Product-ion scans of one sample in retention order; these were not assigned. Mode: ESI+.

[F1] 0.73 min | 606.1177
m/z = 158.994; 184.066; 201.018; 243.019; 257.031; 261.037; 321.050; 381.079; 423.075; 444.054; 444.067; 543.101; 606.120
Int. = 8; 4; 14; 15; 15; 56; 100; 37; 20; 20; 10; 96; 12

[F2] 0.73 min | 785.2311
m/z = 85.028; 145.049; 163.059; 243.021; 272.068; 325.118; 362.101; 443.119; 444.048; 444.068; 479.034; 614.189; 723.178
Int. = 14; 70; 19; 4; 16; 18; 28; 46; 10; 100; 16; 39; 13

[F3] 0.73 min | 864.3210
m/z = 85.031; 127.042; 138.053; 145.049; 163.060; 325.115; 360.148; 365.123; 505.144; 522.184; 522.222
Int. = 6; 21; 5; 21; 61; 100; 17; 17; 15; 47; 42

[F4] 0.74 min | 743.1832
m/z = 145.052; 163.057; 305.083; 365.115; 401.067; 425.121; 743.176
Int. = 10; 12; 30; 4; 100; 29; 25

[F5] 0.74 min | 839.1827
m/z = 261.025; 362.095; 365.111; 381.074; 417.047; 441.081; 444.068; 723.183; 723.222; 759.129; 759.166; 759.185; 786.193
Int. = 36; 13; 29; 26; 27; 42; 90; 100; 18; 45; 73; 33; 62

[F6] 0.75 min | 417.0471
m/z = 98.976; 110.974; 124.989; 143.000; 158.997; 170.998; 182.994; 201.012; 243.015; 261.024; 261.036; 273.022; 321.050; 381.066
Int. = 48; 8; 17; 22; 45; 30; 69; 38; 82; 51; 15; 13; 25; 100

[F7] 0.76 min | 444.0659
m/z = 98.976; 124.992; 140.986; 143.001; 158.995; 170.996; 182.996; 201.006; 243.018; 261.027; 282.015; 321.049; 381.070; 444.065
Int. = 27; 5; 3; 7; 33; 13; 27; 8; 34; 49; 23; 17; 26; 100

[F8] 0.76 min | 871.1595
m/z = 243.978; 346.008; 365.106; 444.067; 466.043; 466.066; 529.041; 529.152; 808.124; 808.150; 808.185
Int. = 4; 5; 100; 15; 66; 5; 62; 3; 12; 16; 4

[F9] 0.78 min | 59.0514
m/z = 41.042; 42.013; 43.020; 53.007; 59.051
Int. = 9; 17; 100; 7; 5

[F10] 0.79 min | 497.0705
m/z = 98.975; 143.005; 158.997; 183.002; 243.007; 243.022; 261.026; 282.018; 321.062; 381.068; 381.090; 417.054; 444.066
Int. = 10; 6; 19; 15; 7; 11; 54; 15; 8; 28; 9; 47; 100

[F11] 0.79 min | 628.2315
m/z = 85.029; 97.034; 106.048; 145.047; 163.059; 198.097; 269.094; 281.036; 286.116; 325.103; 325.125; 360.147
Int. = 42; 8; 4; 40; 100; 17; 20; 28; 49; 45; 34; 43

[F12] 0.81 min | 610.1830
m/z = 106.049; 147.063; 221.086; 267.007; 281.055; 355.069; 400.995; 528.014
Int. = 5; 12; 9; 12; 29; 100; 36; 15

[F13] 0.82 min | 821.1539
m/z = 316.979; 360.149; 365.105; 467.049; 479.034; 821.151
Int. = 29; 10; 10; 9; 100; 41

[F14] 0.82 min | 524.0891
m/z = 98.974; 158.996; 170.997; 201.012; 243.015; 261.028; 282.010; 381.068; 444.065
Int. = 5; 4; 6; 4; 13; 12; 4; 8; 100

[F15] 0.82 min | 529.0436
m/z = 98.975; 113.001; 170.994; 183.944; 203.055; 243.014; 243.974; 321.038; 365.103; 365.135; 444.071; 466.033; 466.053; 466.069
Int. = 14; 36; 9; 6; 20; 11; 15; 13; 100; 9; 54; 38; 20; 8

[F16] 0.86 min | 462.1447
m/z = 73.048; 85.029; 85.033; 87.048; 99.047; 127.041; 147.065; 159.066; 279.007; 341.017; 341.039; 399.052; 429.077; 429.091
Int. = 56; 27; 20; 30; 16; 18; 66; 38; 54; 100; 60; 22; 22; 95

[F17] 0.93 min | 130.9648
m/z = 40.975; 56.967; 71.930; 71.954; 72.939; 84.960; 89.941; 91.054; 114.953
Int. = 21; 12; 30; 13; 20; 100; 15; 6; 7

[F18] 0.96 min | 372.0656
m/z = 46.068; 73.048; 74.051; 98.984; 266.999; 267.995; 327.083; 327.191; 355.132; 356.055; 356.085
Int. = 18; 52; 16; 4; 38; 100; 5; 5; 20; 5; 25

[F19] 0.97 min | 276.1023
m/z = 84.958; 98.026; 113.021; 136.061; 141.011; 200.085; 244.070; 276.104
Int. = 4; 19; 20; 5; 56; 100; 44; 8

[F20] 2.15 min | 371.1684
m/z = 73.049; 129.054; 149.043; 203.054; 207.034; 248.987; 249.009; 250.971; 265.023; 267.000; 281.049; 285.017; 355.072; 371.169
Int. = 51; 5; 9; 37; 7; 10; 3; 34; 10; 100; 19; 3; 42; 40

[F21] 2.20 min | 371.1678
m/z = 45.018; 73.049; 147.067; 203.052; 248.997; 250.962; 250.975; 265.026; 266.025; 266.998; 281.053; 355.074; 355.101; 371.173
Int. = 4; 46; 5; 62; 11; 16; 19; 11; 4; 100; 13; 63; 8; 59

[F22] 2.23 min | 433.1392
m/z = 84.959; 98.976; 144.980; 158.996; 177.003; 189.059; 205.003; 207.069; 219.016; 253.091; 265.024; 267.089; 327.118; 433.141
Int. = 10; 86; 96; 86; 10; 6; 64; 27; 9; 4; 100; 55; 15; 36

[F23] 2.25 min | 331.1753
m/z = 69.034; 71.050; 98.983; 109.063; 123.119; 151.106; 169.126
Int. = 6; 12; 58; 30; 100; 67; 28

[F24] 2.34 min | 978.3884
m/z = 127.037; 145.041; 145.050; 177.076; 178.076; 515.198
Int. = 14; 4; 4; 100; 5; 16

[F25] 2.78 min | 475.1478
m/z = 98.975; 112.992; 144.982; 158.998; 249.083; 251.026; 253.073; 301.139; 309.100; 327.128; 369.124; 429.129; 429.157; 475.155
Int. = 64; 10; 6; 33; 100; 7; 5; 16; 43; 8; 16; 6; 24; 74

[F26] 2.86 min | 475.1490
m/z = 98.976; 144.982; 158.999; 235.064; 249.080; 253.076; 267.098; 309.101; 309.118; 313.151; 369.119; 429.134; 429.144; 475.154
Int. = 64; 23; 33; 11; 100; 14; 18; 38; 5; 13; 51; 18; 4; 25

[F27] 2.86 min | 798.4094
m/z = 109.064; 123.117; 133.101; 151.073; 151.112; 211.133; 408.219; 408.238
Int. = 24; 46; 13; 5; 35; 100; 54; 8

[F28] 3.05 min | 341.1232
m/z = 91.055; 167.087; 177.053; 193.051; 215.031; 228.096; 229.033; 265.064; 275.095
Int. = 9; 8; 4; 4; 18; 19; 9; 15; 100

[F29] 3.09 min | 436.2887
m/z = 43.032; 46.070; 87.045; 150.059; 167.068; 181.050; 182.055; 205.086; 321.118; 350.246; 388.144; 436.289
Int. = 2; 1; 30; 3; 3; 3; 7; 4; 2; 10; 7; 100

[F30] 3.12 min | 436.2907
m/z = 43.023; 87.045; 149.023; 181.050; 182.054; 196.065; 220.063; 276.084; 291.096; 323.134; 341.136; 350.254; 418.157; 436.292
Int. = 2; 25; 5; 5; 3; 3; 3; 5; 2; 2; 2; 13; 3; 100

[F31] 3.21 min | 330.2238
m/z = 46.069; 56.967; 80.975; 81.071; 84.959; 91.055; 98.985; 105.069; 107.049; 110.976; 124.992; 149.023; 209.118; 267.155
Int. = 16; 9; 14; 3; 21; 44; 100; 8; 4; 12; 17; 14; 11; 89

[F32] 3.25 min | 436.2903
m/z = 87.045; 149.026; 157.058; 187.076; 235.142; 235.156; 239.100; 279.102; 291.104; 350.255; 436.290
Int. = 39; 16; 2; 7; 3; 5; 3; 2; 7; 13; 100

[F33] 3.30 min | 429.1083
m/z = 98.976; 163.010; 191.035; 201.007; 207.030; 219.020; 249.102; 277.070; 323.077; 353.092; 365.084; 383.097; 401.109; 429.107
Int. = 15; 13; 11; 100; 17; 12; 25; 13; 11; 64; 34; 29; 24; 51

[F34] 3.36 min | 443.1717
m/z = 86.095; 219.057; 229.092; 231.072; 258.064; 277.089; 307.102; 319.098; 350.118; 351.118; 353.086; 353.111; 368.126; 383.152
Int. = 20; 14; 19; 26; 31; 25; 19; 15; 12; 12; 12; 40; 57; 100

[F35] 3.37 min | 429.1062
m/z = 98.977; 110.974; 137.058; 163.004; 191.036; 201.007; 203.040; 221.055; 353.093; 353.126; 365.086; 383.096; 383.124; 429.103
Int. = 29; 36; 11; 45; 36; 100; 26; 14; 26; 17; 73; 78; 12; 92

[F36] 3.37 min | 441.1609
m/z = 75.044; 115.053; 143.029; 185.036; 193.089; 217.066; 223.069
Int. = 4; 12; 20; 11; 8; 100; 16

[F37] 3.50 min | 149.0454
m/z = 45.017; 46.999; 61.012; 65.040; 71.033; 73.048; 75.027; 86.972; 93.036; 102.967; 115.004; 121.030; 133.014; 149.044
Int. = 6; 7; 7; 30; 5; 23; 26; 4; 9; 4; 60; 12; 100; 6

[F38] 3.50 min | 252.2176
m/z = 46.068; 84.962; 98.972; 114.954; 150.051; 171.960; 172.994; 178.044; 189.970; 191.011; 193.075; 196.059; 206.000; 234.004
Int. = 100; 8; 6; 23; 6; 15; 26; 7; 46; 11; 9; 6; 12; 6

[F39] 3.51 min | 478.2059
m/z = 137.062; 167.069; 205.005; 248.085; 276.073; 281.051; 291.104; 292.109; 293.079; 308.100; 319.111; 323.125; 371.104; 383.154
Int. = 7; 5; 6; 9; 7; 9; 26; 5; 17; 5; 8; 100; 12; 43

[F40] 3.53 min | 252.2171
m/z = 45.039; 46.069; 89.064; 114.956; 172.994; 188.968; 189.978; 206.004; 207.163; 224.088
Int. = 5; 100; 4; 6; 11; 3; 18; 12; 5; 4

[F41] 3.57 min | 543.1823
m/z = 167.069; 330.108; 465.148
Int. = 36; 100; 30

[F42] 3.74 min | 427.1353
m/z = 84.955; 86.098; 120.078; 170.990; 211.059; 261.038; 323.218; 323.231; 427.137
Int. = 1; 3; 2; 3; 3; 14; 1; 3; 100

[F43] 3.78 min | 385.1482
m/z = 195.064; 213.054; 213.071; 281.104; 299.111
Int. = 100; 10; 31; 96; 19

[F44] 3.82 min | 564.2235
m/z = 121.065; 167.070; 230.084; 231.063; 326.108; 339.122; 341.135; 350.129; 350.150; 367.117; 385.124; 504.190; 504.209; 564.226
Int. = 23; 64; 16; 54; 45; 19; 24; 15; 29; 50; 100; 35; 32; 93

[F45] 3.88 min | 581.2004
m/z = 137.059; 145.061; 167.071; 177.056; 191.069; 213.064; 223.067; 291.077; 313.121; 337.097; 355.093; 355.113; 365.105; 383.147
Int. = 11; 34; 8; 100; 12; 26; 13; 21; 21; 28; 17; 11; 23; 18

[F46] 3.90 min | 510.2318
m/z = 167.072; 179.070; 217.091; 219.097; 289.103; 323.128; 351.125; 368.124; 383.141; 383.159; 401.157; 401.182; 443.160; 443.184
Int. = 30; 8; 15; 28; 11; 22; 20; 12; 100; 53; 15; 33; 50; 9

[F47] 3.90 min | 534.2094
m/z = 110.073; 137.055; 164.117; 164.125; 187.077; 201.055; 256.109; 309.125; 311.132; 350.148; 355.110; 474.182; 506.359
Int. = 50; 22; 16; 24; 9; 18; 41; 22; 45; 48; 24; 55; 100

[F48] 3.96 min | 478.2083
m/z = 203.082; 248.088; 259.072; 263.102; 276.076; 277.082; 280.103; 291.103; 293.076; 308.104; 323.129; 383.151
Int. = 4; 6; 3; 14; 5; 4; 4; 28; 11; 5; 100; 23

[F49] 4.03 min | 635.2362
m/z = 85.066; 167.003; 177.058; 189.061; 207.071; 251.058; 305.105; 499.198; 517.214; 545.212; 545.230; 561.238; 635.239
Int. = 5; 3; 4; 4; 6; 46; 5; 12; 100; 9; 3; 3; 68

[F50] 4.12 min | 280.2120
m/z = 46.069; 57.072; 65.040; 93.034; 121.030; 122.032; 149.023; 150.026
Int. = 21; 6; 3; 4; 9; 9; 100; 88

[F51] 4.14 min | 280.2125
m/z = 46.068; 57.073; 65.042; 121.030; 122.030; 149.024; 150.027; 263.248
Int. = 27; 5; 4; 15; 10; 100; 82; 3

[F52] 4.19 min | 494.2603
m/z = 46.068; 69.032; 149.034; 155.067; 155.074; 277.131; 345.162; 494.258
Int. = 27; 22; 18; 5; 14; 50; 10; 100

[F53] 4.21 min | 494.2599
m/z = 46.068; 69.035; 87.042; 105.051; 155.070; 173.076; 259.118; 345.143; 353.106; 363.157; 449.188
Int. = 78; 61; 5; 10; 100; 48; 63; 9; 83; 33; 10

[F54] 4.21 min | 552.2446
m/z = 291.097; 319.090; 323.137; 351.119; 353.103; 368.122; 383.151; 443.173; 443.202
Int. = 4; 3; 7; 15; 6; 12; 100; 29; 3

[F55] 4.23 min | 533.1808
m/z = 69.037; 87.048; 131.046; 145.032; 162.066; 305.074; 307.096; 309.115; 321.114; 337.124; 339.118; 487.179; 533.176
Int. = 16; 4; 11; 29; 6; 25; 97; 17; 34; 71; 9; 53; 100

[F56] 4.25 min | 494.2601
m/z = 46.069; 69.035; 87.044; 155.068; 155.078; 173.083; 259.115; 277.131; 345.150; 363.161; 431.181; 449.189; 449.208; 494.256
Int. = 26; 14; 4; 22; 4; 18; 24; 14; 3; 28; 20; 3; 13; 100

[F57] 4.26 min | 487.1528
m/z = 98.974; 100.993; 124.992; 125.007; 143.001; 169.017; 185.012; 211.034; 229.037; 297.061; 315.079; 365.107; 401.107; 401.127
Int. = 11; 9; 36; 6; 17; 5; 14; 29; 100; 30; 94; 7; 29; 41

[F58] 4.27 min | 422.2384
m/z = 46.069; 69.036; 101.064; 155.065; 173.085; 187.097; 205.110; 259.113; 273.132; 281.073; 285.109; 291.152; 313.110; 377.187
Int. = 100; 17; 4; 14; 13; 8; 15; 19; 5; 21; 12; 18; 10; 20

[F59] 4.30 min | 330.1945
m/z = 67.057; 69.072; 79.057; 81.069; 85.064; 91.055; 95.085; 98.981; 109.103; 119.050; 119.084; 121.100; 147.043; 179.071
Int. = 5; 6; 13; 6; 15; 6; 15; 8; 9; 19; 5; 8; 100; 23

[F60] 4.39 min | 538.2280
m/z = 147.065; 149.058; 161.059; 181.087; 191.072; 209.082; 251.092; 281.052; 282.047; 283.049; 343.014; 411.141; 417.030; 505.103
Int. = 14; 20; 12; 18; 20; 100; 87; 34; 12; 44; 10; 18; 10; 24

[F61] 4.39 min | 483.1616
m/z = 103.053; 131.048; 133.066; 147.046; 161.059; 163.073; 179.065; 185.056; 261.076; 323.137; 339.112; 423.138; 423.157; 483.156
Int. = 23; 95; 7; 13; 28; 48; 11; 9; 15; 5; 10; 19; 5; 100

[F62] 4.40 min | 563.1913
m/z = 167.071; 191.069; 192.074; 205.048; 213.054; 247.081; 303.061; 303.074; 304.065; 335.094; 337.105; 367.119; 503.147; 503.171
Int. = 21; 12; 9; 12; 16; 13; 11; 11; 33; 66; 25; 100; 10; 38

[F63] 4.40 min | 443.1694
m/z = 137.058; 161.063; 179.064; 203.086; 217.100; 259.074; 259.105; 260.080; 265.090; 276.083; 291.106; 323.143; 351.114; 383.132
Int. = 25; 24; 28; 11; 15; 44; 12; 24; 16; 29; 100; 14; 51; 69

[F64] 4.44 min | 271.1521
m/z = 67.057; 97.062; 98.974; 103.054; 107.084; 121.029; 127.007; 142.085; 146.072; 155.890; 169.074; 212.038; 225.081; 271.148
Int. = 4; 4; 4; 6; 4; 17; 5; 7; 3; 3; 4; 14; 19; 100

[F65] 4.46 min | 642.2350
m/z = 131.049; 133.027; 163.073; 164.075; 177.054; 302.154; 308.072; 325.098; 351.089; 413.165; 462.128; 505.145; 505.182; 642.231
Int. = 9; 12; 9; 7; 12; 8; 27; 13; 33; 7; 7; 51; 10; 100

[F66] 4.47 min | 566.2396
m/z = 121.064; 137.059; 145.028; 161.099; 177.055; 193.090; 213.053; 215.068; 249.150; 305.077; 305.095; 312.122; 337.100; 534.211
Int. = 39; 17; 16; 17; 94; 17; 100; 18; 25; 22; 22; 82; 41; 94

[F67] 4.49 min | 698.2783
m/z = 137.060; 207.027; 221.077; 312.099; 347.120; 359.130; 369.125; 419.125; 451.154; 452.158; 483.184; 511.198; 543.199; 603.213
Int. = 7; 7; 9; 8; 9; 5; 23; 5; 15; 10; 68; 5; 100; 38

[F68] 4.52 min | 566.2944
m/z = 105.070; 137.059; 161.094; 163.110; 177.051; 185.137; 195.115; 213.056; 231.139; 249.149; 267.162; 312.127; 534.218; 566.296
Int. = 22; 45; 26; 23; 32; 40; 21; 21; 82; 100; 49; 34; 21; 46

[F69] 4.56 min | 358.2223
m/z = 46.068; 46.074; 80.049; 81.032; 91.055; 111.080; 133.098; 227.175; 341.093; 341.122
Int. = 6; 8; 100; 7; 10; 4; 9; 12; 34; 11

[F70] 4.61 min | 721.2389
m/z = 131.048; 161.053; 161.062; 163.079; 229.117; 439.139; 499.160; 516.186; 661.197; 661.222; 661.249; 721.244
Int. = 4; 4; 1; 5; 5; 5; 18; 7; 4; 24; 4; 100

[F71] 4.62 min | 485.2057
m/z = 203.097; 246.044; 251.105; 259.064; 281.098; 295.114; 299.110; 311.082; 353.105; 369.114; 381.154; 383.129; 383.147; 385.139
Int. = 19; 16; 22; 16; 34; 29; 56; 24; 19; 20; 47; 33; 100; 50

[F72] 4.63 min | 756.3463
m/z = 291.100; 323.126; 653.294; 712.362; 756.351
Int. = 6; 7; 31; 100; 45

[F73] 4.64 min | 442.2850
m/z = 72.082; 171.073; 171.150; 239.212; 256.239; 287.127; 297.271; 319.250; 346.251; 381.282; 381.296; 407.226; 442.283
Int. = 17; 10; 6; 8; 100; 4; 17; 4; 14; 10; 50; 40; 21

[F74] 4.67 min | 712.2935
m/z = 167.068; 259.057; 275.072; 277.087; 321.086; 349.060; 349.081; 353.106; 367.122; 381.109; 385.124; 395.115; 413.128; 413.158
Int. = 11; 5; 5; 10; 39; 41; 27; 22; 22; 6; 11; 17; 100; 12

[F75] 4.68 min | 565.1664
m/z = 110.072; 131.050; 145.030; 163.078; 177.052; 193.091; 253.158; 353.230; 413.139; 547.363; 565.171
Int. = 65; 100; 6; 29; 67; 19; 7; 26; 28; 43; 22

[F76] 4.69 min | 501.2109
m/z = 137.058; 167.073; 189.077; 212.051; 217.086; 245.080; 279.101; 307.104; 321.098; 339.124; 353.097; 367.125; 371.134; 399.139
Int. = 36; 32; 34; 36; 69; 92; 41; 65; 100; 91; 35; 83; 48; 99

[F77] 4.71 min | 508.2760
m/z = 46.068; 69.034; 155.074; 173.079; 239.093; 241.108; 291.156; 377.172; 401.130; 508.281
Int. = 36; 14; 22; 5; 3; 8; 27; 17; 3; 100

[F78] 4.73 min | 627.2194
m/z = 91.053; 93.074; 121.065
Int. = 3; 6; 100

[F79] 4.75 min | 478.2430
m/z = 105.032; 119.049; 131.050; 137.054; 147.040; 151.077; 161.056; 179.070; 217.089; 248.067; 279.112; 309.110; 323.119; 341.140
Int. = 20; 21; 26; 22; 28; 23; 24; 43; 34; 24; 25; 100; 27; 77

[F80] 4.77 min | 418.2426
m/z = 46.069; 80.057; 105.068; 191.086; 237.078; 355.227; 365.244; 372.141; 401.205
Int. = 66; 24; 7; 37; 41; 50; 38; 13; 100

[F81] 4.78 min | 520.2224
m/z = 113.060; 179.074; 231.136; 265.025; 281.050; 282.051; 291.103; 323.128; 351.088; 361.192; 383.112; 383.154; 416.041; 485.265
Int. = 13; 42; 17; 14; 21; 29; 22; 43; 100; 14; 43; 17; 15; 26

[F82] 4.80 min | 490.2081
m/z = 167.068; 191.071; 199.076; 261.093; 289.082; 289.100; 290.094; 293.102; 306.091; 321.112; 322.114; 353.136; 381.129; 413.154
Int. = 50; 60; 21; 48; 43; 21; 33; 14; 21; 100; 18; 88; 32; 74

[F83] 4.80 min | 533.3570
m/z = 72.086; 137.065; 175.106; 177.060; 185.167; 191.085; 213.155; 272.089; 281.086; 289.085; 307.103; 321.100; 339.125; 413.154
Int. = 55; 38; 43; 29; 15; 15; 16; 54; 36; 74; 57; 58; 100; 22

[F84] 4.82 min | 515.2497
m/z = 85.031; 129.094; 133.107; 147.074; 161.069; 161.101; 171.080; 175.113; 203.145; 221.159; 411.121; 497.285
Int. = 7; 49; 27; 38; 30; 10; 46; 46; 100; 81; 32; 52

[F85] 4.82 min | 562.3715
m/z = 110.072; 209.144; 213.168; 237.138; 336.198; 350.217; 350.228; 435.302; 449.280; 463.304; 477.287; 534.370; 534.391; 562.366
Int. = 9; 5; 6; 19; 11; 6; 3; 4; 10; 16; 5; 9; 3; 100

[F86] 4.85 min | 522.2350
m/z = 131.046; 161.057; 179.068; 191.073; 193.087; 209.084; 223.097; 226.175; 244.195; 251.085; 321.105; 353.091; 381.138; 413.161
Int. = 10; 17; 9; 18; 31; 30; 100; 10; 10; 37; 12; 25; 15; 9

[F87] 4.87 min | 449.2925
m/z = 72.083; 86.096; 119.088; 169.140; 185.166; 197.134; 211.146; 254.253; 256.240; 363.277; 381.287; 381.311; 382.294; 399.292
Int. = 8; 22; 6; 15; 8; 14; 7; 10; 100; 12; 59; 7; 10; 8

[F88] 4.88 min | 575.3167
m/z = 93.071; 144.076; 144.088; 146.102; 149.096; 227.185; 280.172; 332.221; 353.151; 375.227; 377.192; 539.290; 557.280; 557.312
Int. = 24; 25; 34; 39; 13; 16; 18; 100; 13; 27; 21; 66; 25; 92

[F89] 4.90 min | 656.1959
m/z = 91.054; 137.066; 455.092; 555.271; 579.149; 639.163; 656.188
Int. = 5; 8; 11; 4; 10; 100; 25

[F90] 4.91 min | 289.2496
m/z = 46.068; 67.061; 95.086; 180.172; 208.170; 226.179
Int. = 56; 9; 5; 64; 19; 100

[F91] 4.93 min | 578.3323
m/z = 46.068; 85.065; 107.085; 123.084; 133.101; 213.128; 231.137; 249.142; 263.110; 279.115; 333.192; 333.211; 555.257; 578.331
Int. = 8; 3; 1; 2; 3; 2; 5; 15; 1; 6; 1; 6; 21; 100

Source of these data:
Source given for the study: unidentified soil organisms
MS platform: TripleTOF 5600
Sample: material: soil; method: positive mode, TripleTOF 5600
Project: Nitrogen deposition soil samples
Tags: untargeted soil metabolomics
